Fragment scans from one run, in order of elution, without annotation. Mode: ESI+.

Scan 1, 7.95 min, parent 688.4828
#M/Z;Abund
117.0938;50
145.1017;27
175.1303;29
233.1715;29
313.2364;36
685.4170;34
685.4733;31
686.4962;49
686.5527;26
688.4818;100

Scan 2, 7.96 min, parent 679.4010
#M/Z;Abund
117.0888;13
175.1338;20
337.1031;47
338.1095;9
357.2740;13
365.1350;100
366.1412;27
677.4221;9
677.4620;9
679.4036;35

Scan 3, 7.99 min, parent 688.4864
#M/Z;Abund
117.0892;100
175.1294;91
186.1222;31
215.1444;92
273.1897;25
291.2153;20
302.2121;39
355.2757;20
685.4940;38
686.4399;24

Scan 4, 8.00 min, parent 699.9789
#M/Z;Abund
117.0763;5
117.0900;4
175.1332;7
215.1477;8
313.2002;4
402.2172;4
696.9933;8
697.4940;18
698.0181;5
699.9814;100

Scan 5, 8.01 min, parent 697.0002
#M/Z;Abund
117.0900;45
233.1755;25
244.1620;34
389.2651;29
688.4907;25
688.9701;22
693.4258;24
693.4806;23
694.4891;27
697.0023;100

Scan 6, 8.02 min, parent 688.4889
#M/Z;Abund
117.0902;100
139.0703;16
175.1343;34
186.1238;39
215.1463;39
233.1777;44
244.1613;18
273.1900;16
302.2049;19
685.4590;20

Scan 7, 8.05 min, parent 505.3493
#M/Z;Abund
95.0476;8
109.0678;9
135.1136;13
155.0196;10
169.0294;8
333.3286;7
366.1320;7
503.3327;7
503.4154;9
505.3494;100

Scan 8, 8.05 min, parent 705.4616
#M/Z;Abund
313.2343;18
365.1338;100
366.1368;25
687.4827;12
688.4716;12
702.4817;20
702.5311;23
703.4367;32
703.5056;80
705.4554;86

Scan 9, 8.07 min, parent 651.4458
#M/Z;Abund
87.0449;2
259.2137;2
337.1050;100
338.1086;25
339.1076;3
365.1718;2
635.5297;2
648.3882;3
648.4410;5
649.4413;9

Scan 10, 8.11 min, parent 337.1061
#M/Z;Abund
83.0845;1
247.1593;1
280.2646;1
337.1049;100

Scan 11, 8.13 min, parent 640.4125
#M/Z;Abund
87.0429;28
229.1421;8
243.1588;8
258.1621;10
637.3668;25
637.4583;8
637.9340;19
638.3730;32
638.4291;21
640.4073;100

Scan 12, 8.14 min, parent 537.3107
#M/Z;Abund
83.0886;3
99.0786;4
193.1231;4
213.1737;4
282.2792;8
299.3088;6
534.3929;7
535.3612;3
535.4028;15
537.3126;100

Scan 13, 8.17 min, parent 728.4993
#M/Z;Abund
81.0316;5
117.0907;13
158.0829;6
339.2667;5
414.3020;57
415.3022;9
725.5364;7
726.0191;12
726.5278;11
728.4958;100

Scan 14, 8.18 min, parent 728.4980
#M/Z;Abund
117.0900;8
175.1339;6
215.1443;4
365.1375;4
414.2982;11
447.2924;5
725.5002;4
726.0193;15
726.5207;10
728.4990;100

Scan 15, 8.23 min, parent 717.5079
#M/Z;Abund
101.0963;40
117.0896;100
175.1307;52
215.1447;67
244.1712;37
273.1875;39
302.2082;31
389.2543;31
715.5197;30
715.5541;28

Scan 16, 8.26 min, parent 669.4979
#M/Z;Abund
87.0436;77
387.2324;28
509.3865;31
599.4251;36
651.4803;35
666.4337;32
666.4692;20
666.9536;42
667.4615;100
667.9643;37

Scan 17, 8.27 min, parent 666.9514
#M/Z;Abund
87.0436;82
203.1319;24
227.1315;18
313.2385;16
316.1989;14
600.4174;18
621.4189;14
664.4021;16
664.4802;39
666.9537;100

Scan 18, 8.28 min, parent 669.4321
#M/Z;Abund
87.0427;22
203.1251;6
229.1412;5
258.1561;5
509.3810;5
599.4440;8
665.4811;4
666.9554;29
667.4564;24
669.4297;100

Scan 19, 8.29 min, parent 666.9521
#M/Z;Abund
81.0296;12
87.0445;100
88.0457;12
101.0601;11
200.1207;31
599.4153;15
646.4205;12
663.4708;19
664.4647;18
665.4519;47

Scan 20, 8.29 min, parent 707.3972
#M/Z;Abund
175.1351;11
204.1565;7
227.1224;8
233.1722;12
337.1046;7
365.1349;49
703.6277;7
705.4857;22
705.5344;11
707.3945;100

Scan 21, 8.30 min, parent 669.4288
#M/Z;Abund
87.0428;19
189.1108;4
200.1219;4
229.1408;5
319.2223;4
646.9279;5
666.4667;4
666.9598;23
667.4527;23
669.4288;100

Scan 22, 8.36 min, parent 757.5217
#M/Z;Abund
81.0295;4
117.0893;3
175.1314;4
365.1369;13
746.5342;5
753.5454;3
754.5616;18
755.0436;19
755.5536;14
757.5199;100

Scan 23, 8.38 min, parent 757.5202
#M/Z;Abund
117.0923;5
233.1730;3
244.1633;4
365.1372;3
366.1405;4
747.0298;3
754.5670;10
755.0451;15
755.5497;12
757.5215;100

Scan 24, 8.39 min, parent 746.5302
#M/Z;Abund
81.0313;46
87.0439;34
117.0891;100
175.1324;77
186.1237;48
233.1777;61
244.1681;32
273.1898;36
389.2525;34
744.8235;31

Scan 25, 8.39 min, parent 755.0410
#M/Z;Abund
117.0905;35
175.1335;34
186.1241;25
244.1681;20
331.2102;16
365.1371;40
751.5023;14
752.5187;14
753.5094;18
755.0424;100

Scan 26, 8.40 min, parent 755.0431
#M/Z;Abund
117.0914;94
175.1335;42
233.1716;43
365.1349;53
447.2900;35
505.3434;38
751.5254;37
752.5551;67
753.5290;38
755.0464;100

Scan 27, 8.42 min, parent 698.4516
#M/Z;Abund
81.0300;4
87.0440;16
145.0864;4
200.1229;10
203.1226;5
229.1515;4
675.4576;6
695.9677;33
696.4730;23
698.4525;100

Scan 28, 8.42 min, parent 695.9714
#M/Z;Abund
87.0431;100
200.1207;23
316.2051;15
648.4112;13
675.4542;15
692.4824;20
693.4778;20
693.5245;31
694.0049;19
695.9761;96

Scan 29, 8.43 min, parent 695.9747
#M/Z;Abund
81.0316;16
87.0439;100
200.1213;9
203.1255;12
229.1444;15
675.9331;11
692.4708;18
693.4911;47
693.9885;12
695.9740;95

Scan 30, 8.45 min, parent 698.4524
#M/Z;Abund
87.0435;24
203.1275;5
229.1433;5
258.1654;6
287.1850;3
675.9535;4
695.5186;4
695.9755;26
696.4731;17
698.4528;100

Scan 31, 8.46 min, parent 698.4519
#M/Z;Abund
87.0436;18
200.1203;6
203.1284;4
229.1445;4
258.1632;5
675.4456;2
695.5185;3
695.9736;46
696.4752;23
698.4517;100

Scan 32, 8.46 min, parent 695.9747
#M/Z;Abund
87.0451;62
200.1221;13
203.1298;21
675.4357;10
676.4435;9
693.4340;9
693.4828;18
693.5294;27
693.9946;21
695.9704;100

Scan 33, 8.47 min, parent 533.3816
#M/Z;Abund
122.1093;2
136.1196;3
169.1032;2
244.9364;2
249.1129;3
282.2752;10
437.2481;2
530.9096;3
531.3629;11
533.3815;100

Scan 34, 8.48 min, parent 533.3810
#M/Z;Abund
209.1525;2
281.2961;2
282.2766;4
337.1064;2
365.1158;2
530.3403;2
530.3930;3
531.3210;3
531.3885;8
533.3806;100

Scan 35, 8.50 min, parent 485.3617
#M/Z;Abund
123.1094;4
150.0584;4
165.1314;6
183.1468;4
304.1022;4
381.1182;5
442.2857;4
465.3811;5
483.3743;15
485.3601;100

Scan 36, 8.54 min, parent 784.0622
#M/Z;Abund
117.0902;39
175.1274;24
260.2346;74
278.2430;19
588.5272;32
606.5457;15
750.5853;57
781.5771;20
782.5173;15
784.0651;100

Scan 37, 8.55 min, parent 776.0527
#M/Z;Abund
117.0904;100
175.1322;65
184.0739;39
186.1247;28
215.1475;32
233.1741;50
244.1635;25
273.1865;41
302.2090;37
773.5820;26

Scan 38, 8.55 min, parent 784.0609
#M/Z;Abund
117.0875;19
175.1349;15
233.1717;18
244.1697;16
260.2357;27
588.5389;16
750.5829;17
781.5989;29
782.5251;16
784.0640;100

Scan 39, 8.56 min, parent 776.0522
#M/Z;Abund
81.0306;17
117.0899;100
175.1324;45
186.1238;39
215.1474;31
233.1768;35
244.1671;31
337.1099;15
447.2974;18
680.4593;14

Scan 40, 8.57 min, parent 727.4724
#M/Z;Abund
81.0319;4
87.0440;20
117.0851;4
203.1289;8
227.1240;7
258.1655;4
337.1026;5
724.9920;30
725.4951;21
727.4742;100

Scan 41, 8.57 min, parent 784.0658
#M/Z;Abund
117.0914;50
175.1310;39
186.1233;14
337.1099;24
505.3324;14
588.5416;18
750.5814;29
775.5423;18
781.5837;51
784.0630;100

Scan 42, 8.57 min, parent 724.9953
#M/Z;Abund
87.0447;100
200.1234;17
203.1245;12
337.1044;23
359.2021;14
704.4639;27
721.5082;23
722.4884;20
723.4927;36
724.9909;95

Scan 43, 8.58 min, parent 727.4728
#M/Z;Abund
87.0437;17
200.1215;3
203.1262;6
229.1422;4
337.1055;3
704.4710;4
724.5179;3
724.9975;41
725.4992;29
727.4733;100

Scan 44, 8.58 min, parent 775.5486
#M/Z;Abund
117.0895;95
175.1320;100
186.1244;42
233.1705;31
244.1673;41
273.1895;45
302.2111;40
331.2297;23
505.3338;27
773.5389;24

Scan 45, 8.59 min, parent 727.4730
#M/Z;Abund
87.0433;18
117.0921;4
200.1197;3
258.1654;3
287.6880;3
704.4683;4
724.5479;3
724.9983;33
725.5001;28
727.4730;100

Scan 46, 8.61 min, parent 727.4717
#M/Z;Abund
87.0431;12
117.0895;3
200.1198;5
233.1745;2
258.1602;2
287.1841;3
704.4789;3
724.9958;27
725.5008;21
727.4737;100

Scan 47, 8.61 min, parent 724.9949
#M/Z;Abund
81.0319;17
87.0433;65
200.1192;16
203.1259;17
229.1416;28
258.1644;16
704.4728;14
704.9727;11
722.5065;20
724.9977;100

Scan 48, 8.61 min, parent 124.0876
#M/Z;Abund
83.0592;4
92.9428;3
116.9713;2
124.0868;100

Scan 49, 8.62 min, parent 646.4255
#M/Z;Abund
81.0310;12
157.1206;9
206.1356;9
235.1651;6
258.1886;6
337.1039;81
643.4714;10
643.9517;19
644.4521;23
646.4294;100

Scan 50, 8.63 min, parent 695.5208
#M/Z;Abund
211.0955;5
409.2201;8
414.2990;10
505.3801;5
511.3967;4
692.4800;6
693.3759;3
693.4949;88
693.6356;3
695.5254;100

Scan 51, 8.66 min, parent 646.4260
#M/Z;Abund
206.1390;12
215.1606;9
337.1037;100
361.1974;9
477.3495;9
643.4601;12
643.5088;11
643.9617;10
644.4484;27
646.4310;69

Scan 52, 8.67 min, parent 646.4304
#M/Z;Abund
99.0810;17
127.1475;8
137.1087;9
206.1390;8
235.1582;10
337.1049;100
643.4653;9
643.9678;8
644.4431;28
646.4283;85

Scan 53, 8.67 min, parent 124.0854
#M/Z;Abund
83.0575;3
84.0447;2
106.0301;2
107.0737;3
124.0862;100

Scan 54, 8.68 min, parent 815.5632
#M/Z;Abund
175.1334;4
233.1746;6
337.0984;3
389.2549;4
804.5668;3
812.5236;3
812.5645;7
813.0939;14
813.5896;10
815.5633;100

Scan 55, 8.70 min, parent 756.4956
#M/Z;Abund
87.0435;22
327.1976;7
337.1061;25
338.1068;7
414.3037;5
733.4900;7
754.0163;29
754.5177;24
754.5839;5
756.4915;100

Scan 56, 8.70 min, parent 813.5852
#M/Z;Abund
117.0894;47
175.1340;26
184.0803;17
273.1888;32
331.2281;29
337.1026;54
679.4592;20
809.5435;19
811.5571;32
813.5847;100

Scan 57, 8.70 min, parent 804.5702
#M/Z;Abund
115.0737;17
117.0912;100
175.1336;65
176.1359;19
215.1508;35
233.1750;22
302.2096;17
355.0258;21
633.4509;17
801.5733;16

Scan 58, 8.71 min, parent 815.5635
#M/Z;Abund
117.0911;4
215.1435;2
233.1792;3
244.1643;3
273.1970;2
337.1027;2
811.5892;2
813.0866;22
813.5902;17
815.5596;100

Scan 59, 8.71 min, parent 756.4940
#M/Z;Abund
87.0438;15
175.1316;4
200.1190;3
203.1297;5
337.1031;15
733.4866;5
753.5018;3
754.0200;25
754.5198;40
756.4938;100

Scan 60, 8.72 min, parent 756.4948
#M/Z;Abund
87.0435;15
88.0493;2
200.1196;3
229.1443;4
337.1010;6
414.2976;5
733.4828;3
754.0137;37
754.5219;33
756.4936;100

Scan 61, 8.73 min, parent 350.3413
#M/Z;Abund
79.0558;1
86.0926;5
97.1009;2
156.0716;1
217.1209;1
228.1525;2
307.1578;2
321.3115;1
348.3978;1
350.3426;100

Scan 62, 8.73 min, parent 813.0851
#M/Z;Abund
81.0315;24
117.0910;38
175.1313;37
233.1765;17
273.1798;15
389.2528;16
447.2995;16
505.3339;15
809.5632;24
813.0844;100

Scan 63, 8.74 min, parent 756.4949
#M/Z;Abund
81.0303;3
87.0448;14
258.1673;3
337.1013;6
414.2982;3
733.4964;5
753.5576;3
754.0194;38
754.5172;37
756.4936;100

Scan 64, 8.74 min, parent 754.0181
#M/Z;Abund
87.0431;55
203.1260;15
337.1046;27
704.9725;10
733.4911;18
733.9942;8
734.4966;13
751.5463;30
752.0411;10
754.0219;100

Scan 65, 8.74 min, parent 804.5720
#M/Z;Abund
81.0306;26
101.0964;29
117.0899;100
175.1327;62
186.1249;57
215.1490;19
233.1754;36
244.1685;29
273.1878;24
302.2088;31

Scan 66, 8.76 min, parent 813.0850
#M/Z;Abund
117.0906;34
175.1298;25
337.1040;23
505.3377;19
563.3743;29
679.4525;23
737.4973;22
811.1091;30
811.5446;20
813.0829;100

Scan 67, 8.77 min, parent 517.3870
#M/Z;Abund
76.0762;1
190.9041;2
195.1371;2
233.1140;33
233.2112;1
234.1173;4
235.1298;5
251.1245;2
515.3558;15
517.3857;100

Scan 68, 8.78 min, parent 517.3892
#M/Z;Abund
159.1159;4
175.1322;4
195.1329;3
233.1143;36
234.1145;3
235.1275;10
249.0497;3
337.1019;3
515.3524;34
517.3848;100

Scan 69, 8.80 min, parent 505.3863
#M/Z;Abund
106.0515;3
132.9883;3
366.1423;3
451.9839;4
503.1384;3
503.2322;3
503.2823;36
503.3357;7
503.3917;5
505.3867;100

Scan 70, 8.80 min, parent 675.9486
#M/Z;Abund
186.1202;5
206.1397;6
243.0972;5
337.1044;52
365.1361;100
366.1335;16
672.9697;19
673.4697;26
673.9898;7
675.9510;54

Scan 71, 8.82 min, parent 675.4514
#M/Z;Abund
157.1215;11
177.1207;6
337.1091;36
338.1065;9
365.1357;100
366.1399;25
652.4483;7
672.9733;12
673.4808;24
675.4460;73

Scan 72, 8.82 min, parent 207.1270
#M/Z;Abund
83.0591;14
124.0852;9
125.0714;4
125.0938;2
148.0864;13
165.1141;66
166.0955;19
167.0995;3
189.9891;2
207.1232;100

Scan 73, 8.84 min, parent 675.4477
#M/Z;Abund
117.0893;9
264.1811;6
337.1048;48
338.1130;7
365.1348;100
366.1427;12
412.3671;4
672.9744;18
673.4711;29
675.4479;47

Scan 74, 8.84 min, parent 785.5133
#M/Z;Abund
87.0440;22
203.1266;5
365.1377;5
762.5076;4
763.0095;4
781.5110;4
783.0392;37
783.5385;37
783.8597;4
785.5156;100

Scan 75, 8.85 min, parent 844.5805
#M/Z;Abund
87.0418;8
117.0890;9
337.1101;6
365.1351;16
841.2275;10
841.5887;19
841.8999;7
842.0981;15
842.6011;32
844.5862;100

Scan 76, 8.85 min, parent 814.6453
#M/Z;Abund
117.0926;19
337.1036;100
563.3774;20
634.5934;23
652.5897;46
653.5847;33
812.0566;27
812.6490;29
813.0820;61
814.6379;22

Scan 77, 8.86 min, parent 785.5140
#M/Z;Abund
87.0441;18
99.0809;4
203.1251;3
229.1422;6
762.5048;9
781.5624;5
783.0376;40
783.5386;34
783.6055;6
785.5141;100

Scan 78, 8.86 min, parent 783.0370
#M/Z;Abund
81.0291;11
87.0437;56
118.0939;13
733.9872;13
762.5109;29
763.0114;9
779.5173;12
779.5545;9
780.5654;16
783.0389;100

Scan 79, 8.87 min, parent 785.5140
#M/Z;Abund
87.0436;16
117.0902;3
203.1281;3
229.1402;3
762.5198;8
763.0161;5
763.5179;4
783.0410;34
783.5391;25
785.5150;100

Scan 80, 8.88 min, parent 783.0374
#M/Z;Abund
87.0440;42
203.1298;15
341.1897;10
762.5088;12
763.0139;14
763.5153;9
779.5684;8
780.5636;18
781.0607;15
783.0392;100

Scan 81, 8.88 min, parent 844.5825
#M/Z;Abund
117.0899;10
175.1344;5
233.1807;3
337.1007;4
840.8958;3
841.5819;8
841.6384;4
842.1024;17
842.6111;16
844.5833;100

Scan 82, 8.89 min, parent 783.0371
#M/Z;Abund
87.0439;74
203.1257;17
229.1426;21
761.4437;13
762.4465;13
762.5090;15
763.0211;28
780.5513;12
781.0599;22
783.0386;100

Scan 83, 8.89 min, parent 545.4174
#M/Z;Abund
117.0915;5
153.1343;3
175.1296;4
204.1501;3
261.1463;68
262.1498;7
337.1105;3
543.3413;3
543.4391;4
545.4136;100

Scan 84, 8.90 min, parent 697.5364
#M/Z;Abund
157.1208;3
229.1939;3
323.2525;7
358.2815;2
414.3007;9
415.3015;7
695.4622;2
695.5290;3
695.9750;6
697.5393;100

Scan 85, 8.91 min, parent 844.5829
#M/Z;Abund
87.0420;2
117.0891;3
175.1296;3
233.1741;4
840.9053;2
841.5670;4
841.6094;4
842.1035;13
842.6042;11
844.5836;100

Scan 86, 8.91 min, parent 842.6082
#M/Z;Abund
99.0804;18
117.0896;43
505.3292;18
563.3663;16
621.4229;23
679.4637;16
840.6249;17
840.8885;19
841.1022;18
842.6107;100

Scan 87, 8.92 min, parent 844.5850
#M/Z;Abund
117.0907;3
175.1307;3
233.1777;2
841.2252;4
841.5774;2
841.9008;2
842.1060;20
842.5323;2
842.6108;19
844.5842;100

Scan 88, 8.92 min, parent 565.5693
#M/Z;Abund
281.2968;12
282.2787;100
283.2826;24
299.3060;12
300.3114;6
309.3257;15
310.3105;84
311.3108;26
327.3405;11
565.5677;94

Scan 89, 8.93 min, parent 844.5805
#M/Z;Abund
87.0430;2
117.0910;4
175.1321;3
233.1745;3
447.2893;2
737.4946;2
841.5818;3
842.1007;18
842.6078;16
844.5817;100

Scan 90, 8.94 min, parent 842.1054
#M/Z;Abund
87.0445;18
117.0902;32
175.1343;25
233.1757;15
563.3803;21
621.4218;16
737.4984;22
795.5468;14
834.0950;19
842.1039;100

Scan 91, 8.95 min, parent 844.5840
#M/Z;Abund
117.0901;2
175.1332;2
233.1750;2
505.3357;3
563.3735;2
841.2294;2
841.6083;2
842.1096;14
842.6030;15
844.5824;100

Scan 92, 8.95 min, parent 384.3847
#M/Z;Abund
83.0872;13
157.9575;10
170.1597;9
226.0606;12
338.3386;14
341.1952;17
361.8341;11
366.3697;13
382.4410;43
384.3851;100

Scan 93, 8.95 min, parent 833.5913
#M/Z;Abund
117.0909;100
157.1204;30
175.1326;50
215.1461;47
233.1756;42
244.1677;53
273.1846;32
302.2035;29
447.2899;38
505.3340;36

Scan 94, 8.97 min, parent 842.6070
#M/Z;Abund
117.0921;23
175.1315;19
273.1902;20
302.2079;17
505.3441;18
621.4189;28
839.6195;18
840.8943;27
841.0972;18
842.6038;100

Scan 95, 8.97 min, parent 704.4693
#M/Z;Abund
87.0453;8
117.0918;8
177.1214;9
365.1352;70
366.1376;11
681.9797;9
701.4932;18
701.9875;20
702.5068;27
704.4684;100

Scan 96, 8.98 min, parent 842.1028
#M/Z;Abund
117.0896;20
175.1323;18
215.1499;22
389.2530;19
505.3315;21
563.3846;20
679.4657;18
737.5045;18
839.6139;18
842.1087;100

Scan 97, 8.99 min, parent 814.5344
#M/Z;Abund
87.0437;18
313.1947;4
337.1061;5
365.1338;5
587.5392;4
811.6239;9
812.0617;17
812.5551;33
812.6172;6
814.5389;100

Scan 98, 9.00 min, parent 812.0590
#M/Z;Abund
87.0451;100
115.0753;19
117.0903;24
337.1020;40
588.5499;15
727.4725;19
791.5461;28
792.0356;23
809.5977;41
812.0587;94

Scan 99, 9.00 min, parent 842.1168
#M/Z;Abund
101.0968;55
175.1288;88
215.1408;58
244.1655;54
337.1107;72
389.2525;79
563.3786;86
621.4131;93
679.4593;100
737.4984;56

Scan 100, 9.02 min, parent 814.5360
#M/Z;Abund
87.0433;14
337.1018;2
791.5372;3
792.0353;6
792.5304;3
811.6311;3
812.0607;21
812.5587;29
812.6385;3
814.5372;100

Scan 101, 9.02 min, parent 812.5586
#M/Z;Abund
87.0442;87
99.0795;14
261.1743;17
475.2793;13
762.5046;16
791.5383;39
792.0358;55
809.5811;28
809.6224;18
812.5651;100

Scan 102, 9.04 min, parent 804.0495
#M/Z;Abund
81.0311;17
87.0435;100
200.1225;23
203.1233;28
229.1420;23
259.1647;8
261.1735;13
800.5563;12
801.5391;8
802.5378;14

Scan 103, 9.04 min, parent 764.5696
#M/Z;Abund
87.0449;9
215.1428;8
337.1117;12
371.2360;6
761.5399;9
761.8583;22
762.1913;35
762.5313;18
762.8513;13
764.5625;100

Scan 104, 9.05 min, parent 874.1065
#M/Z;Abund
81.0299;6
99.0801;5
117.0898;7
233.1721;9
305.8712;6
337.1083;7
871.1247;22
871.6357;23
872.1288;12
874.1072;100

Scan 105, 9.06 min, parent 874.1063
#M/Z;Abund
81.0310;3
117.0907;7
175.1352;4
186.1256;4
233.1747;3
870.6039;4
871.1356;16
871.6266;21
872.1255;8
874.1044;100

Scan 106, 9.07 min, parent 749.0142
#M/Z;Abund
117.0882;9
157.1190;17
215.1432;12
235.1597;12
337.1112;10
745.5367;10
746.0385;9
746.5349;22
747.4900;17
749.0186;100

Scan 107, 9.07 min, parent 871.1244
#M/Z;Abund
81.0322;20
99.0809;25
117.0902;77
175.1351;59
233.1740;42
331.2351;29
429.2802;25
868.6548;28
869.6074;21
871.1245;100

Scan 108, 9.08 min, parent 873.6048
#M/Z;Abund
117.0858;3
175.1292;3
233.1734;3
305.8725;3
371.2457;2
795.5579;3
870.6215;4
871.1298;20
871.6326;24
873.6061;100

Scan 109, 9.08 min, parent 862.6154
#M/Z;Abund
101.0949;26
115.0741;21
117.0908;100
175.1329;42
186.1244;40
233.1760;20
244.1640;51
273.1868;29
302.7076;29
331.2336;27

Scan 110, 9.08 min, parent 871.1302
#M/Z;Abund
81.0299;17
99.0820;21
115.0746;24
117.0881;31
175.1315;37
206.1418;18
273.1848;21
389.2518;19
853.5729;20
871.1243;100

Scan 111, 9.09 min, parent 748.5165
#M/Z;Abund
87.0453;6
117.0922;9
157.1219;6
175.1338;8
293.2054;6
744.8314;7
745.5179;11
746.0377;14
746.5465;10
748.5149;100

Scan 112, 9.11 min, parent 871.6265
#M/Z;Abund
117.0899;54
175.1316;26
233.1735;24
337.1031;19
365.1355;18
447.2898;20
795.5517;17
868.6500;33
869.6276;17
871.6250;100

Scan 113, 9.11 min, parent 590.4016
#M/Z;Abund
81.0300;6
175.1344;5
186.1208;5
215.1497;7
310.3120;11
587.4330;6
587.5507;100
588.3961;7
588.5518;50
590.4031;69

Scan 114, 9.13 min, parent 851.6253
#M/Z;Abund
101.0945;22
117.0920;54
175.1323;100
204.1520;21
233.1750;83
262.1985;18
291.2141;23
291.7137;15
349.2526;13
808.0068;15

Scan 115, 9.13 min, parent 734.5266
#M/Z;Abund
157.1205;69
206.1369;36
414.3048;36
454.2729;37
455.2970;37
710.4847;42
731.0325;44
731.5138;100
732.0132;72
732.5208;49

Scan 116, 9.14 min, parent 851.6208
#M/Z;Abund
99.0814;25
101.0953;29
115.0764;35
117.0903;97
157.1264;27
175.1321;40
204.1546;43
233.1753;100
262.1949;52
291.2084;55

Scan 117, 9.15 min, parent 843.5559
#M/Z;Abund
87.0439;10
337.1014;4
820.5509;5
821.0488;6
840.8932;5
841.0812;31
841.2388;6
841.5809;43
841.9047;4
843.5576;100

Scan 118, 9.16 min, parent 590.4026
#M/Z;Abund
117.0925;4
215.1453;6
228.8221;6
310.3109;14
587.4377;6
587.5495;62
588.4301;6
588.5502;35
588.8922;5
590.3983;100

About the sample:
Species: Homo sapiens
MS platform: maXis
Preparation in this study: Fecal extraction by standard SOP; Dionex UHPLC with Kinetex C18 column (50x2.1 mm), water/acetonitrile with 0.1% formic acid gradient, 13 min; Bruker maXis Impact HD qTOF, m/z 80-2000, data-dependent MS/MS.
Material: feces
Study: Danone fermentation study
MassIVE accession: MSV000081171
